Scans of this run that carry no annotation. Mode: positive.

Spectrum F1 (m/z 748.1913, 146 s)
{120.0468 [2] 129.0645 [4] 130.0484 [2] 140.0317 [1] 147.0749 [4] 167.0374 [6] 168.0430 [1] 185.0435 [7] 215.0292 [1] 217.0788 [11] 218.0822 [1] 226.0978 [4] 233.0377 [10] 234.0394 [1] 244.0689 [3] 244.1048 [19] 245.0682 [1] 245.1078 [4] 261.0254 [5] 358.0589 [2] 391.1385 [1] 472.1259 [2] 488.1698 [5] 489.1711 [1] 730.1888 [3] 745.1592 [1] 746.1788 [8] 748.1929 [100]}

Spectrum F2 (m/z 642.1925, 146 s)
{86.0676 [3] 101.0396 [3] 115.0532 [10] 118.0520 [6] 136.0378 [3] 143.0786 [6] 167.0368 [3] 198.0731 [12] 212.0486 [6] 213.0363 [3] 226.0621 [29] 229.0600 [5] 230.0570 [3] 245.0524 [6] 355.0767 [11] 357.0905 [6] 396.1255 [4] 455.1060 [4] 472.1269 [100] 473.1300 [22] 525.1405 [11] 642.1915 [19]}

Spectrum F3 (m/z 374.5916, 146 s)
{84.0143 [9] 84.0508 [7] 86.0665 [3] 102.0216 [9] 104.0185 [9] 120.0431 [7] 122.0236 [3] 129.0631 [8] 130.0472 [5] 147.0696 [13] 167.0343 [68] 168.0355 [5] 185.0407 [39] 186.0437 [3] 215.0266 [12] 217.0751 [18] 226.0931 [8] 233.0329 [43] 234.0349 [4] 243.0139 [4] 244.1003 [100] 245.0866 [16] 261.0215 [4] 340.0438 [4]}

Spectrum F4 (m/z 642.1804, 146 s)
{86.0659 [4] 115.0502 [10] 136.0355 [7] 159.0453 [5] 167.0351 [4] 183.0967 [4] 195.0195 [3] 198.0695 [7] 207.0579 [4] 212.0442 [4] 226.0579 [24] 229.0557 [4] 229.0917 [3] 230.0493 [3] 241.0163 [4] 245.0466 [21] 355.0688 [10] 357.0871 [5] 396.1208 [4] 408.0692 [4] 455.0963 [4] 472.1187 [100] 473.1225 [19] 474.1266 [5] 525.1332 [9] 624.1721 [3] 640.2000 [14] 642.1786 [15]}

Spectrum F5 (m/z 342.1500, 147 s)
{86.0662 [13] 183.0984 [7] 211.0871 [9] 229.0930 [100] 230.0960 [13] 342.1497 [22]}

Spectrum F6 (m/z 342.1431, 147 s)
{86.0645 [8] 183.0945 [8] 211.0826 [10] 229.0887 [100] 230.0916 [12] 342.1429 [23]}

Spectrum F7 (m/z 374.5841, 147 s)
{84.0128 [15] 84.0481 [8] 86.0641 [37] 102.0185 [10] 116.0311 [13] 120.0399 [11] 122.0189 [7] 129.0602 [16] 130.0462 [10] 147.0663 [18] 167.0307 [74] 168.0333 [4] 185.0362 [44] 215.0258 [10] 215.0788 [6] 217.0677 [13] 218.0662 [4] 226.0894 [7] 227.0741 [4] 233.0294 [37] 234.0333 [7] 235.0275 [5] 242.0800 [16] 243.0066 [5] 243.0643 [10] 244.0953 [100] 245.0758 [14] 315.0836 [5]}

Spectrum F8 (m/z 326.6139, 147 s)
{84.0128 [8] 86.0644 [33] 115.0480 [3] 130.0081 [15] 147.0306 [23] 169.0826 [26] 185.1097 [44] 186.1126 [4] 191.0903 [5] 197.0701 [16] 211.0821 [4] 213.0973 [19] 227.0366 [15] 244.0591 [100] 245.0620 [11] 310.1253 [14]}

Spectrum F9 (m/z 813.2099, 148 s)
{147.0299 [8] 159.0280 [11] 180.0483 [10] 183.0944 [66] 184.0957 [7] 187.0154 [17] 197.0701 [8] 199.0486 [14] 211.0820 [44] 215.0750 [8] 216.0612 [12] 217.0553 [44] 244.0597 [44] 284.0435 [7] 293.0992 [8] 294.1002 [18] 312.1033 [40] 318.0768 [17] 383.0821 [7] 440.1271 [8] 496.1307 [8] 517.1593 [8] 528.1559 [74] 529.1594 [20] 597.1594 [57] 598.1648 [14] 760.2123 [13] 813.2083 [100]}

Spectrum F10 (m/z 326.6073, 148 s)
{84.0112 [7] 86.0627 [30] 115.0460 [3] 130.0052 [13] 147.0273 [22] 169.0793 [22] 185.1063 [43] 186.1078 [4] 191.0862 [5] 197.0670 [16] 211.0789 [3] 213.0937 [17] 227.0326 [16] 244.0545 [100] 245.0572 [10] 310.1190 [14] 311.1200 [4]}

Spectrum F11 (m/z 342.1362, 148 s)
{86.0625 [12] 183.0921 [14] 211.0787 [14] 229.0839 [100] 230.0878 [11] 323.0727 [4] 342.1353 [24]}

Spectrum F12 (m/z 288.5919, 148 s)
{83.0273 [4] 86.0624 [26] 95.0251 [4] 110.0320 [100] 111.0344 [7] 116.0294 [74] 117.0323 [6] 138.0183 [4] 161.0573 [4] 178.0772 [26] 183.0900 [3] 223.0857 [35] 224.0879 [4] 251.0740 [41] 252.0755 [6]}

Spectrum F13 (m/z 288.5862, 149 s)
{83.0261 [3] 86.0611 [28] 110.0295 [100] 111.0320 [6] 116.0274 [89] 117.0307 [6] 138.0171 [3] 161.0538 [5] 178.0735 [19] 183.0867 [4] 206.0622 [3] 223.0821 [41] 224.0847 [5] 251.0686 [56] 252.0710 [8]}

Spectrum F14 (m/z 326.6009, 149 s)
{84.0095 [6] 86.0610 [36] 115.0445 [4] 128.0604 [6] 130.0028 [16] 147.0250 [19] 169.0757 [22] 183.0880 [3] 185.1025 [41] 186.1052 [4] 191.0825 [5] 197.0625 [17] 213.0890 [19] 227.0274 [15] 244.0495 [100] 245.0507 [12] 310.1123 [16]}

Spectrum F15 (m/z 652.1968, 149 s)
{86.0607 [4] 130.0026 [5] 147.0250 [16] 169.0754 [15] 185.1032 [9] 197.0628 [9] 213.0895 [11] 227.0294 [4] 244.0499 [100] 245.0517 [11] 310.1131 [10] 381.1638 [4] 409.1513 [16] 410.1541 [4] 440.1105 [40] 441.1145 [9] 652.1946 [19]}

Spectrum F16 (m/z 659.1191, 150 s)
{120.0337 [5] 141.0507 [3] 143.0647 [4] 169.0362 [4] 171.0512 [5] 217.0577 [21] 245.0292 [100] 246.0327 [10] 268.0741 [10] 387.1090 [9] 392.0487 [3] 415.0946 [15] 416.0959 [4] 489.0699 [60] 490.0735 [15] 560.0834 [4] 657.1023 [4] 659.1187 [26]}

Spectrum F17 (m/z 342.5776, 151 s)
{86.0577 [85] 87.0166 [8] 87.0608 [3] 102.0095 [7] 116.0237 [4] 118.0393 [4] 133.0079 [19] 183.0809 [7] 185.0950 [21] 197.0550 [6] 211.0664 [6] 213.0087 [47] 213.0807 [10] 214.0126 [4] 214.0703 [14] 215.0601 [46] 216.0633 [3] 229.0703 [12] 230.0289 [49] 231.0310 [6] 243.0444 [100] 244.0500 [9] 340.0658 [6]}

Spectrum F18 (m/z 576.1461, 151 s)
{86.0581 [5] 110.0253 [34] 116.0234 [11] 120.0326 [4] 136.0224 [2] 138.0122 [3] 178.0664 [26] 179.0693 [4] 183.0805 [24] 184.0829 [2] 206.0526 [4] 211.0656 [28] 212.0679 [3] 223.0736 [32] 224.0772 [4] 229.0693 [19] 230.0751 [3] 244.0407 [16] 245.0266 [7] 251.0589 [51] 252.0634 [7] 326.0914 [56] 327.0953 [9] 439.1366 [4] 461.1209 [18] 462.1263 [5] 489.0594 [2] 576.1458 [100]}

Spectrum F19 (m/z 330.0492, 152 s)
{86.0561 [26] 102.0093 [12] 103.0075 [8] 115.0387 [10] 116.0178 [13] 120.0294 [28] 121.0344 [9] 129.9989 [8] 141.0436 [18] 143.0589 [35] 147.9982 [13] 167.0518 [9] 169.0269 [8] 169.0673 [14] 171.0450 [33] 194.0459 [12] 197.0519 [10] 213.0773 [8] 217.0491 [86] 227.0144 [30] 228.0147 [7] 245.0233 [100] 246.0239 [10] 247.0202 [8] 268.0628 [48] 269.0640 [22] 273.0551 [8] 316.0492 [10]}

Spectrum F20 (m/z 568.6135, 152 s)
{86.0547 [3] 129.0461 [6] 133.0032 [3] 198.0421 [4] 213.0006 [7] 226.0271 [13] 230.0206 [100] 231.0228 [10] 329.0513 [3] 339.0691 [4] 468.0623 [4]}

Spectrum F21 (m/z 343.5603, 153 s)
{86.0526 [6] 112.0342 [10] 120.0251 [9] 127.0286 [7] 142.0335 [29] 155.0129 [7] 156.0257 [20] 157.0387 [4] 169.0346 [13] 183.0712 [6] 186.0552 [10] 197.0184 [6] 214.0385 [28] 215.0428 [3] 216.0405 [4] 217.0414 [5] 229.0578 [100] 230.0598 [12] 311.0524 [10]}

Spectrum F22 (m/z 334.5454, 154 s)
{86.0524 [48] 87.9961 [8] 96.0325 [3] 115.0310 [5] 120.0246 [12] 125.0133 [10] 132.0408 [7] 141.0402 [8] 143.0535 [6] 156.0344 [13] 166.0146 [8] 167.0080 [20] 183.0356 [5] 183.0694 [6] 184.0278 [13] 194.9917 [9] 201.0363 [100] 202.0382 [10] 212.0129 [59] 213.0172 [5] 229.0189 [7] 229.0571 [46] 230.0591 [3] 239.0403 [6] 247.0234 [3] 264.0248 [4] 309.0193 [11] 326.0350 [4]}

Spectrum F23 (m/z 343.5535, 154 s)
{86.0517 [8] 112.0313 [12] 116.0142 [7] 120.0224 [11] 127.0248 [8] 132.0390 [6] 142.0311 [32] 154.0271 [3] 155.0089 [4] 156.0231 [22] 157.0354 [5] 169.0320 [18] 170.0327 [3] 183.0290 [5] 183.0644 [4] 186.0511 [13] 197.0147 [7] 214.0337 [28] 215.0396 [4] 216.0401 [3] 217.0333 [3] 229.0529 [100] 230.0549 [11] 311.0486 [10]}

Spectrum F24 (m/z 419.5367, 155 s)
{86.0494 [7] 116.0113 [3] 120.0202 [9] 127.0231 [10] 132.9946 [8] 155.0071 [24] 183.0627 [14] 212.9887 [13] 217.0335 [23] 230.0069 [100] 231.0094 [8] 240.0608 [4] 245.0146 [12] 252.0184 [8] 337.0700 [33] 338.0724 [5] 365.0522 [28] 366.0534 [5] 399.0225 [11]}

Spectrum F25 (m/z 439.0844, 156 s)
{86.0478 [43] 98.0067 [4] 116.0096 [25] 125.9899 [3] 183.0582 [62] 184.0612 [7] 211.0420 [100] 212.0446 [11] 213.0573 [4] 229.0445 [41] 230.0479 [4] 296.0923 [5] 324.0759 [67] 325.0789 [7] 326.0523 [40] 327.0523 [4] 342.0789 [3] 439.0845 [90]}

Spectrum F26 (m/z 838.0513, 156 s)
{120.0179 [5] 127.0204 [6] 155.0036 [34] 156.0070 [3] 183.0593 [27] 211.0419 [3] 212.9846 [3] 217.0280 [16] 229.0442 [3] 230.0027 [28] 231.0023 [3] 240.0551 [7] 245.0109 [7] 252.0131 [16] 253.0166 [3] 268.0365 [3] 302.0117 [2] 337.0627 [37] 338.0638 [6] 365.0453 [14] 399.0133 [2] 484.0646 [4] 577.0265 [2] 594.0449 [15] 595.0423 [6] 609.0566 [3] 610.0499 [3] 838.0505 [100]}

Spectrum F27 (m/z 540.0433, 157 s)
{86.0460 [15] 141.0266 [4] 155.0374 [8] 183.0196 [6] 183.0553 [7] 200.0378 [66] 201.0393 [7] 211.0374 [6] 215.0307 [100] 216.0339 [11] 228.0197 [20] 308.0469 [7] 316.0304 [8] 325.0274 [3] 409.0405 [4] 418.0360 [6] 537.0382 [6]}

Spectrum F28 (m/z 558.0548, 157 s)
{171.0612 [4] 199.0435 [3] 263.0078 [30] 264.0105 [5] 360.0143 [100] 361.0171 [21]}

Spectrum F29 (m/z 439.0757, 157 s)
{86.0462 [38] 98.0047 [5] 116.0072 [29] 120.0162 [4] 183.0552 [43] 184.0577 [5] 185.0692 [4] 211.0375 [100] 212.0432 [10] 213.0534 [5] 229.0395 [37] 324.0686 [58] 325.0686 [11] 326.0455 [37] 327.0504 [4] 439.0755 [75]}

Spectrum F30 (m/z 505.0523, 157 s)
{86.0451 [11] 101.0135 [5] 120.0137 [4] 132.9907 [4] 136.0042 [22] 169.0440 [4] 197.0300 [6] 198.0252 [5] 212.9785 [4] 226.0040 [14] 229.0394 [100] 229.9981 [48] 230.0410 [10] 231.0006 [6] 249.0354 [9] 277.0170 [4] 325.0277 [4] 339.0369 [5] 468.0169 [5]}

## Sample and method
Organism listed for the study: Homo sapiens
Mass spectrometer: maXis
Run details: method: C18 reverse phase, positive ESI, maXis Impact HD; setting: aerobic; material: culture supernatant; strain: Aggregatibacter aphrophilus F0387; extract: SPE, 100% methanol elution; medium: tryptic soy broth
Study: HMP cultures full set
Repository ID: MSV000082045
